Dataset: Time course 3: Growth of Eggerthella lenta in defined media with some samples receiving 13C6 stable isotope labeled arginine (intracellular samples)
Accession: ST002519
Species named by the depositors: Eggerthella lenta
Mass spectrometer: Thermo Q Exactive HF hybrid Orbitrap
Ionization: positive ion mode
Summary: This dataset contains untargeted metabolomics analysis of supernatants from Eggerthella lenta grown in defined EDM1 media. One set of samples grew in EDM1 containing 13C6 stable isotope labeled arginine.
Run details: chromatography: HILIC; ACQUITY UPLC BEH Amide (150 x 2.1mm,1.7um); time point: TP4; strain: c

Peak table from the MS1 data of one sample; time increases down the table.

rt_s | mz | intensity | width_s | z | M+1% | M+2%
594 | 195.123 | 5.7e4 | 38 | - | - | -
594 | 122.027 | 5.1e4 | 3 | - | - | -
594 | 78.042 | 5.1e4 | 4 | - | - | -
594 | 151.097 | 4.7e4 | 10 | - | - | -
594 | 288.196 | 4.6e4 | 7 | - | - | -
594 | 206.067 | 4.2e4 | 31 | - | - | -
595 | 106.050 | 1.0e5 | 10 | - | - | -
595 | 196.222 | 5.9e4 | 5 | - | - | -
596 | 197.168 | 8.9e4 | 14 | - | - | -
596 | 214.977 | 8.3e4 | 4 | - | - | -
597 | 60.045 | 3.7e5 | 4 | - | - | -
597 | 137.983 | 6.3e4 | 4 | - | - | -
597 | 132.105 | 8.5e4 | 8 | - | - | -
597 | 214.211 | 5.4e4 | 6 | - | - | -
597 | 214.203 | 5.3e4 | 11 | - | - | -
597 | 214.042 | 4.3e4 | 4 | - | - | -
598 | 119.086 | 6.7e4 | 4 | - | - | -
598 | 181.988 | 5.3e4 | 20 | - | - | -
598 | 142.939 | 8.5e4 | 8 | - | - | -
598 | 234.948 | 6.0e4 | 6 | - | - | -
598 | 158.021 | 5.2e4 | 2 | - | - | -
598 | 215.151 | 4.5e4 | 29 | - | - | -
599 | 90.055 | 6.1e5 | 14 | - | - | -
599 | 95.049 | 4.1e5 | 9 | - | - | -
599 | 111.092 | 1.1e5 | 44 | - | - | -
599 | 73.084 | 7.1e4 | 6 | - | - | -
599 | 78.042 | 6.0e4 | 4 | - | - | -
599 | 453.786 | 4.7e4 | 22 | - | - | -
599 | 192.102 | 4.6e4 | 45 | - | - | -
599 | 291.898 | 4.6e4 | 10 | - | - | -
600 | 87.092 | 2.5e5 | 17 | - | - | -
600 | 86.060 | 2.2e5 | 19 | - | - | -
600 | 74.060 | 2.1e5 | 17 | - | - | -
600 | 196.179 | 1.5e5 | 15 | - | - | -
600 | 180.111 | 4.4e4 | 3 | - | - | -
600 | 213.868 | 4.4e4 | 9 | - | - | -
600 | 60.045 | 5.1e5 | 3 | - | - | -
600 | 215.105 | 1.2e5 | 6 | - | - | -
600 | 106.050 | 7.6e4 | 9 | - | - | -
601 | 214.042 | 6.8e4 | 10 | - | - | -
